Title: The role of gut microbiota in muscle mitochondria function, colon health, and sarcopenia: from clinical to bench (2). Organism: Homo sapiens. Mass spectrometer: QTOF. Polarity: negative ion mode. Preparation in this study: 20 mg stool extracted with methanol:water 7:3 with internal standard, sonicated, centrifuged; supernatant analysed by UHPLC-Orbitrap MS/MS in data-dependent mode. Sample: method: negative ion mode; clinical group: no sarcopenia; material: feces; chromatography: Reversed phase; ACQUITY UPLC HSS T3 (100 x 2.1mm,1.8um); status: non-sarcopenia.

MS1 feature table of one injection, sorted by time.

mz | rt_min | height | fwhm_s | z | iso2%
276.930 | 12.26 | 5.1e2 | 8 | - | -
188.883 | 12.26 | 5.0e2 | 8 | - | -
194.879 | 12.26 | 3.5e2 | 2 | - | -
352.917 | 12.27 | 8.8e2 | 10 | - | -
214.896 | 12.27 | 5.6e2 | 10 | - | -
213.906 | 12.27 | 5.5e2 | 6 | - | -
143.991 | 12.27 | 2.6e2 | 5 | - | -
197.962 | 12.28 | 2.8e2 | 5 | - | -
103.977 | 12.29 | 5.4e2 | 7 | - | -
242.919 | 12.29 | 3.2e2 | 3 | - | -
194.956 | 12.30 | 9.8e2 | 11 | - | -
240.924 | 12.30 | 9.3e2 | 4 | - | -
186.886 | 12.30 | 4.8e2 | 9 | - | -
150.938 | 12.30 | 4.6e2 | 9 | - | -
215.901 | 12.30 | 4.0e2 | 3 | - | -
206.975 | 12.30 | 3.4e2 | 4 | - | -
61.989 | 12.31 | 9.3e2 | 7 | - | -
159.939 | 12.31 | 3.5e2 | 6 | - | -
241.216 | 12.31 | 3.3e2 | 4 | - | -
114.949 | 12.31 | 3.0e2 | 7 | - | -
146.966 | 12.31 | 1.3e3 | 5 | - | -
141.936 | 12.31 | 5.9e2 | 5 | - | -
172.830 | 12.31 | 3.6e2 | 3 | - | -
148.968 | 12.32 | 5.3e2 | 9 | - | -
129.870 | 12.32 | 4.5e2 | 7 | - | -
170.833 | 12.32 | 4.1e2 | 2 | - | -
216.881 | 12.33 | 9.4e2 | 3 | - | -
168.834 | 12.33 | 4.6e2 | 5 | - | -
193.854 | 12.33 | 3.5e2 | 2 | - | -
143.868 | 12.34 | 1.4e3 | 4 | - | -
145.865 | 12.34 | 1.1e3 | 3 | - | -
218.876 | 12.34 | 5.9e2 | 3 | - | -
147.861 | 12.34 | 4.8e2 | 2 | - | -
119.037 | 12.34 | 2.8e2 | 3 | - | -
189.861 | 12.35 | 1.0e3 | 4 | - | -
191.857 | 12.35 | 9.7e2 | 4 | - | -
177.913 | 12.35 | 9.1e2 | 4 | - | -
168.913 | 12.36 | 1.1e3 | 6 | - | -
134.867 | 12.36 | 5.5e2 | 3 | - | -
182.929 | 12.36 | 4.1e2 | 4 | - | -
208.825 | 12.36 | 3.9e2 | 7 | - | -
94.981 | 12.36 | 7.5e2 | 3 | - | -
170.910 | 12.36 | 6.9e2 | 5 | - | -
154.869 | 12.36 | 3.9e2 | 6 | - | -
190.853 | 12.37 | 1.1e3 | 5 | - | -
158.847 | 12.37 | 7.7e2 | 7 | - | -
955.968 | 12.37 | 7.4e2 | 5 | - | -
198.808 | 12.37 | 6.1e2 | 7 | - | -
173.886 | 12.37 | 5.7e2 | 3 | - | -
144.870 | 12.37 | 5.1e2 | 2 | - | -
92.929 | 12.37 | 4.6e2 | 5 | - | -
146.866 | 12.37 | 4.0e2 | 2 | - | -
254.855 | 12.37 | 3.8e2 | 3 | - | -
277.770 | 12.37 | 3.4e2 | 3 | - | -
250.874 | 12.37 | 3.1e2 | 3 | - | -
193.815 | 12.38 | 9.2e2 | 21 | - | -
166.835 | 12.38 | 8.3e2 | 5 | - | -
171.889 | 12.38 | 7.6e2 | 5 | - | -
97.932 | 12.38 | 7.4e2 | 14 | - | -
172.882 | 12.38 | 5.9e2 | 12 | - | -
253.846 | 12.38 | 3.7e2 | 5 | - | -
118.902 | 12.38 | 3.7e2 | 7 | - | -
163.840 | 12.38 | 3.2e2 | 3 | - | -
216.853 | 12.39 | 7.4e2 | 8 | - | -
157.863 | 12.39 | 4.2e2 | 13 | - | -
83.932 | 12.39 | 3.8e2 | 8 | - | -
241.793 | 12.40 | 7.4e2 | 11 | - | -
217.867 | 12.40 | 5.4e2 | 3 | - | -
115.921 | 12.40 | 5.2e2 | 10 | - | -
216.881 | 12.41 | 5.3e2 | 7 | - | -
294.853 | 12.41 | 3.0e2 | 5 | - | -
245.894 | 12.42 | 1.1e3 | 4 | - | -
243.790 | 12.42 | 5.8e2 | 9 | - | -
201.903 | 12.42 | 3.7e2 | 4 | - | -
200.905 | 12.42 | 3.5e2 | 16 | - | -
218.875 | 12.43 | 4.5e2 | 11 | - | -
161.915 | 12.43 | 3.9e2 | 10 | - | -
141.937 | 12.43 | 3.4e2 | 6 | - | -
202.941 | 12.43 | 2.8e2 | 7 | - | -
134.867 | 12.45 | 5.9e2 | 9 | - | -
280.866 | 12.45 | 3.0e2 | 4 | - | -
363.941 | 12.45 | 2.6e2 | 6 | - | -
179.910 | 12.46 | 4.0e2 | 5 | - | -
148.968 | 12.46 | 3.2e2 | 12 | - | -
259.816 | 12.46 | 7.9e2 | 13 | - | -
141.017 | 12.48 | 4.8e2 | 13 | - | -
201.889 | 12.51 | 3.3e2 | 11 | - | -
195.933 | 12.52 | 1.1e3 | 19 | - | -
201.906 | 12.52 | 3.6e2 | 9 | - | -
257.924 | 12.54 | 2.5e2 | 3 | - | -
222.952 | 12.56 | 1.2e3 | 16 | - | -
255.232 | 12.56 | 3.8e2 | 18 | - | -
110.984 | 12.56 | 3.4e2 | 5 | - | -
983.990 | 12.56 | 3.7e2 | 39 | - | -
127.871 | 12.57 | 5.9e2 | 12 | - | -
196.811 | 12.57 | 4.0e2 | 20 | - | -
181.839 | 12.57 | 3.3e2 | 7 | - | -
981.016 | 12.57 | 2.8e2 | 11 | - | -
146.966 | 12.58 | 1.1e3 | 15 | - | -
198.907 | 12.58 | 1.1e3 | 17 | - | -
